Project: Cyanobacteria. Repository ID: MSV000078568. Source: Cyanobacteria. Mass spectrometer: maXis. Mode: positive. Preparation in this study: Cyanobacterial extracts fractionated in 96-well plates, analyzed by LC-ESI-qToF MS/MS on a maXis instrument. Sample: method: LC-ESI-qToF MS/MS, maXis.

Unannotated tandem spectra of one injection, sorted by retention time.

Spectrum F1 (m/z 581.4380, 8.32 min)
157.0310 9
157.0834 9
158.9573 9
191.0775 11
193.1215 11
209.1163 10
217.1940 8
242.1035 8
248.9392 10
249.1497 8
253.0762 11
289.2242 10
305.1948 9
311.2255 18
338.3173 12
348.2104 10
362.9968 11
373.0881 9
491.8845 8
498.3457 9
499.3897 24
500.4048 14
504.1830 8
551.3290 10
564.4342 12
579.2551 9
579.3414 13
581.4372 100

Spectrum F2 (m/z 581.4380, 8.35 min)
137.0592 6
167.1063 6
226.9480 12
235.2071 6
250.1904 6
280.2007 7
305.1007 8
305.1720 4
315.2231 7
331.2488 7
343.1702 6
351.1652 7
362.9245 7
370.3059 6
423.2125 6
468.2766 7
489.3846 7
499.3914 25
500.4226 8
511.1648 7
523.7416 7
542.9211 6
563.4286 11
564.4359 8
578.8572 7
579.3420 6
579.4614 6
581.4363 100

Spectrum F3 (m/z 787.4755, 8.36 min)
149.0663 13
184.0642 8
192.1049 8
195.0679 8
226.9475 9
245.0948 8
254.2362 8
305.2050 11
325.2066 9
415.3188 8
418.2687 8
449.1976 8
466.5426 8
493.2137 9
577.1395 9
607.6206 9
653.1403 8
689.3774 8
703.2262 8
706.5287 8
719.4896 100
719.6026 8
719.6548 8
720.4942 35
721.3388 8
721.4978 17
722.4778 8
787.4719 10

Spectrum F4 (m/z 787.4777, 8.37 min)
137.0569 8
200.1570 8
212.8745 7
222.0516 8
226.9511 8
245.1104 8
263.1123 9
292.9252 7
329.0574 8
332.1587 9
349.3253 8
377.0851 8
425.2869 10
438.2057 8
441.2983 9
505.2604 7
579.2789 7
719.1010 7
719.3092 8
719.4904 100
719.5547 8
720.4929 35
721.4031 7
721.4930 17
729.4658 8
741.3609 8
741.5092 7
785.4921 18

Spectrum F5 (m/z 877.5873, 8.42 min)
161.1325 7
184.0722 6
201.0420 5
201.1323 5
211.9230 5
213.0835 5
226.9451 10
242.0382 6
265.8504 6
291.1122 5
309.2761 14
349.9427 5
362.9206 6
386.1866 6
419.2663 5
426.9998 5
473.1515 5
503.0882 5
513.2140 6
525.3823 6
554.2482 5
701.4062 6
712.3330 5
796.9231 6
873.5392 6
873.6433 5
875.6604 5
877.5827 100

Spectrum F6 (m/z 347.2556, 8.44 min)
90.8622 2
91.0577 2
105.0656 2
122.0550 2
128.8444 2
136.1194 2
145.1005 2
147.0127 1
156.1740 2
159.1201 2
160.1562 2
173.1257 2
183.1336 2
199.1977 2
205.0348 1
209.8419 2
212.1489 2
213.1618 2
217.1144 2
227.1067 2
247.1991 1
247.2303 2
277.2133 2
285.2215 2
302.6925 1
327.2975 1
329.8228 2
347.2548 100

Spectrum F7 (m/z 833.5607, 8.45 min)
135.0811 6
170.1688 5
190.0990 5
191.0744 5
203.0675 6
226.9465 9
239.9618 5
243.2347 5
253.1296 6
288.9191 5
294.0227 5
317.1374 5
318.2086 5
323.1734 5
327.1931 5
346.2479 5
430.8866 5
465.9963 6
477.0642 5
509.5666 5
566.8933 6
665.7794 5
702.9827 5
776.7413 5
815.4520 5
831.4359 5
831.4732 5
833.5571 100

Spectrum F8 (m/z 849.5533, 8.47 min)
132.8880 5
134.8199 5
199.1677 6
216.9239 6
226.9513 6
250.1242 5
283.2505 8
313.2191 5
349.2134 5
379.0661 5
400.4030 7
404.8679 5
426.3871 6
445.0100 6
475.3055 6
498.8740 5
540.3593 5
552.0715 6
570.3268 5
611.4627 5
647.4257 5
715.1830 5
751.3102 7
767.3903 5
791.8912 5
845.6153 9
847.4321 5
849.5540 100

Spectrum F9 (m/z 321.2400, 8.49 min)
145.0695 8
151.0778 6
188.1450 8
233.0693 7
253.0539 7
255.0424 5
277.2219 6
287.2507 6
319.1323 6
319.2238 14
321.2395 100

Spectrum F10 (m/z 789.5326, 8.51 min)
90.0634 2
133.0854 2
139.0680 2
154.0547 2
202.0422 2
226.9474 3
245.1507 2
264.9555 2
277.0943 2
309.2747 3
310.2864 4
324.2372 2
397.2354 2
466.5371 2
507.2748 2
514.2471 2
540.7712 2
579.6378 2
585.1854 2
591.5143 2
651.8951 2
710.6980 2
730.4812 2
785.4024 2
785.5789 2
785.9440 2
787.4531 2
789.5317 100

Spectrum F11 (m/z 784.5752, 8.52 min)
133.1038 21
158.9546 26
177.1053 19
185.1532 40
199.1762 26
209.1593 24
220.9377 17
226.9482 41
257.2310 20
263.2348 19
309.2796 100
310.2808 40
312.1035 19
312.2829 18
326.2472 19
347.2569 35
380.8275 22
401.9179 19
407.1338 22
437.8888 20
455.2751 17
463.2981 18
466.8993 19
483.3230 19
496.2903 18
780.4460 18
782.4688 17
784.5760 69

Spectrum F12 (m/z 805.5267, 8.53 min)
98.1021 3
116.0662 4
261.1533 4
264.9331 4
281.0811 4
283.1671 3
333.0118 3
338.0793 3
361.2736 4
367.1342 3
409.2211 4
418.2690 3
424.0853 3
455.2926 3
480.3309 4
483.0391 3
515.2953 3
543.3853 3
557.3927 3
628.8099 4
629.6088 3
654.6835 4
785.5817 4
788.9547 3
802.5847 9
802.9754 4
803.4773 5
805.5294 100

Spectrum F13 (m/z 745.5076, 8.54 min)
126.0899 3
137.1316 3
138.0911 3
167.0833 3
170.1146 3
188.0359 3
226.9518 4
309.2834 3
310.2758 4
347.2613 3
385.9680 3
403.1323 3
406.0507 3
407.0740 3
583.1945 3
707.4375 3
709.3743 9
710.3978 3
710.6563 3
715.4126 3
729.3313 3
738.6325 3
741.5596 4
741.9819 4
742.4183 4
743.5629 3
743.9212 3
745.5067 100

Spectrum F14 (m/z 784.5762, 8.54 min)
63.9564 62
102.0542 59
138.9930 61
158.9648 71
159.1129 65
171.1430 80
184.0751 83
185.1568 72
199.1054 77
199.1673 81
206.1196 68
265.2474 80
265.9688 70
294.9420 59
303.2196 70
309.2769 74
358.2121 59
373.8727 61
380.8823 72
388.0079 61
428.0167 71
430.9286 74
437.2356 61
440.8387 62
689.0017 70
765.5565 80
782.5154 58
784.5712 100

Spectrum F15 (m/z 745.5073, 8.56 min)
153.0489 2
158.9640 1
159.1182 1
226.9555 2
248.2462 1
273.2094 1
283.0738 1
309.2770 2
310.2870 1
347.2497 1
357.1287 1
364.9301 2
385.9179 1
422.2346 1
465.2850 1
471.3191 1
486.1024 1
583.3638 1
615.2847 1
623.4425 1
640.3271 1
644.3828 1
709.3746 3
724.5214 1
742.5627 2
743.4011 1
743.5081 1
745.5074 100

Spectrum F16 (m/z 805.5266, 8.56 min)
171.1366 4
189.1295 4
198.0708 4
201.0821 3
226.9522 4
228.0323 6
231.1081 4
243.9376 4
245.0611 4
292.9156 5
309.2804 5
347.0903 4
356.2905 4
367.1653 3
372.1014 4
430.9377 4
437.3363 4
459.3112 4
463.8822 4
588.8663 4
660.4261 4
672.2940 4
724.0372 4
739.7918 4
767.9221 4
786.3810 5
803.4971 9
805.5267 100

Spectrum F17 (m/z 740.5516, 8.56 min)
133.0870 11
180.9832 10
203.1051 10
252.8804 18
261.2567 11
269.9753 11
309.2797 100
310.2799 17
311.2747 13
317.1314 10
348.2592 12
353.0820 13
353.3102 9
354.2198 10
357.2528 10
365.1355 10
377.1787 10
450.1525 11
457.2916 12
465.0661 11
570.4854 10
597.3777 9
624.7750 11
627.2748 11
704.2153 10
723.5345 22
736.4069 11
740.5547 65

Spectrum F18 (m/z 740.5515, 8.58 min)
133.0880 15
140.0723 12
178.1110 13
181.0849 17
226.9563 14
249.1846 12
262.9215 12
282.1001 11
283.0737 11
283.1775 15
305.1500 14
308.8464 12
309.2776 100
309.3468 13
310.2797 27
340.2350 12
347.2644 15
368.2376 14
377.1360 12
423.8687 13
424.2416 12
434.8631 12
441.3242 12
658.7391 12
724.5326 21
737.5155 21
738.5049 12
740.5495 57

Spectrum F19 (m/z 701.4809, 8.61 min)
135.0028 1
158.9632 1
189.1622 1
200.1517 1
216.9186 1
226.9490 1
303.0501 1
306.8872 1
309.2767 1
310.2804 1
362.9290 1
366.1971 1
404.1203 1
419.2330 1
438.0896 1
447.2853 1
489.2357 1
552.4470 1
558.4980 1
633.2352 1
657.3961 1
667.2406 1
679.3145 1
697.5233 1
699.4182 2
699.5093 1
699.8694 1
701.4813 100

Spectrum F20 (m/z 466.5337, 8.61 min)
127.0483 6
137.0571 5
137.1270 6
165.0777 5
203.1049 5
227.1973 5
231.1442 4
240.1290 7
246.0620 5
283.1707 6
311.2679 6
331.8908 5
341.2121 5
346.9751 6
362.3112 5
373.8495 4
397.2322 5
399.2897 6
402.2061 6
415.3520 5
419.0472 6
425.2957 6
446.3724 5
447.3190 4
463.2838 12
463.7878 5
464.2960 5
466.5338 100

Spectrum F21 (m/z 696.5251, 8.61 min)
135.0930 9
147.0783 8
175.1458 7
216.1161 8
220.9944 7
227.9540 7
247.1622 8
265.1667 7
271.0390 7
275.0941 7
291.2759 7
309.2779 100
310.2837 25
314.1257 7
319.2400 10
329.0687 8
399.2141 8
485.3827 8
511.8319 9
573.4504 8
628.1769 9
652.3183 8
679.4943 10
680.4944 12
681.3900 8
693.3610 8
693.5287 7
696.5268 44

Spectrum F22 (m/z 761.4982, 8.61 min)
133.0994 4
139.0166 4
157.0811 3
158.9635 7
199.1674 4
200.1770 4
201.1790 3
255.0751 4
288.0512 4
302.1396 3
362.9214 7
437.2444 4
447.1086 4
454.2108 4
466.8057 4
491.2717 4
539.8194 4
545.8150 3
555.2949 3
568.3906 4
622.3294 3
696.3094 3
738.4710 5
757.5582 4
758.5413 4
759.1977 3
759.4206 4
761.5029 100

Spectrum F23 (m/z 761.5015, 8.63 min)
97.1348 3
171.1409 3
199.1744 5
226.9516 2
243.9500 2
299.0136 2
311.9778 2
313.0791 2
317.0818 2
359.2569 3
363.1454 2
406.9903 2
492.8746 2
509.3273 2
520.6093 2
522.1407 2
591.3901 2
624.9292 2
628.8609 2
634.8544 2
650.3327 3
696.8359 2
730.3488 2
757.4732 2
757.5429 3
759.4603 4
759.5616 3
761.5027 100

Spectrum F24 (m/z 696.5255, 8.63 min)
128.9353 8
141.1249 8
236.0631 10
238.1348 10
265.0567 11
283.0771 10
288.9303 10
294.2899 7
309.2795 100
310.2803 22
330.8368 8
352.8875 7
353.2278 8
366.1211 8
376.8927 10
394.3263 7
403.1095 12
441.3578 8
573.4269 11
580.4255 8
600.1878 10
628.8560 10
631.8191 10
642.4340 8
679.4946 17
691.9630 9
693.4619 8
696.5288 42

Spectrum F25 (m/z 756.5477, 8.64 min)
171.0897 15
171.1373 40
173.1367 15
186.1497 15
199.1688 91
226.9546 18
257.2477 15
261.2277 16
262.9160 17
278.9002 17
285.9171 16
294.9493 19
300.0090 16
331.0721 17
367.2645 16
400.8863 16
446.0910 19
479.1024 15
501.3590 15
545.3273 16
549.8729 16
711.3727 19
712.3664 20
752.3766 18
753.3760 17
754.4029 16
754.4695 23
756.5461 100

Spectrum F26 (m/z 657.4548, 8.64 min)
95.0473 2
111.0403 2
175.0696 2
220.9295 2
226.9486 2
256.2336 2
264.2666 2
265.9680 2
294.8946 2
295.1476 2
300.2918 2
303.2271 2
310.2930 2
313.2094 2
315.8426 2
335.2571 2
375.2069 2
448.1573 2
465.2292 2
521.3497 2
533.3102 2
583.8253 2
589.3494 2
637.4818 2
652.9645 2
655.2092 2
655.3060 2
657.4542 100

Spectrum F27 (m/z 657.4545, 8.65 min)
217.1091 1
285.2375 1
289.9526 1
307.2604 1
310.2820 1
323.3568 1
344.0525 1
347.2198 1
359.2415 1
361.0947 1
363.1526 1
374.2272 1
375.1934 1
398.2920 1
447.3274 1
478.3052 1
478.4053 1
515.1783 1
526.4377 1
571.7787 1
572.5785 1
610.1016 1
641.3897 1
643.4378 1
652.6385 1
653.8288 1
654.4956 2
657.4548 100

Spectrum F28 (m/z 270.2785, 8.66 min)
98.9854 5
112.0449 4
117.8420 6
128.9555 4
153.1719 4
158.9603 5
187.0685 7
250.1184 4
268.2675 5
270.2791 100

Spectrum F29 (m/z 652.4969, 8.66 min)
97.0661 7
157.0960 6
198.0538 8
203.0765 6
209.0907 6
221.1305 6
245.0733 7
268.2284 6
269.0994 6
309.2783 100
310.2836 8
311.2818 7
314.8575 8
337.3092 10
340.3303 6
355.3141 6
414.2048 6
414.8734 6
425.2874 6
487.2712 7
519.7510 6
533.3419 7
555.3980 6
582.3302 6
635.4666 10
636.4796 10
649.4001 7
652.4952 29

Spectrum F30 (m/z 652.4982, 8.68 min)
97.1014 8
133.0902 14
142.9464 7
153.0907 6
184.0132 7
221.1378 7
239.0661 8
245.2291 7
267.1570 7
309.2783 100
310.2826 45
311.2824 8
312.1720 7
314.2385 7
336.2925 9
337.3051 13
338.3066 8
375.1094 7
384.2421 8
462.2629 7
511.3186 7
555.4120 7
608.4379 7
635.4677 21
636.4713 15
637.3235 7
648.3221 8
652.4969 72
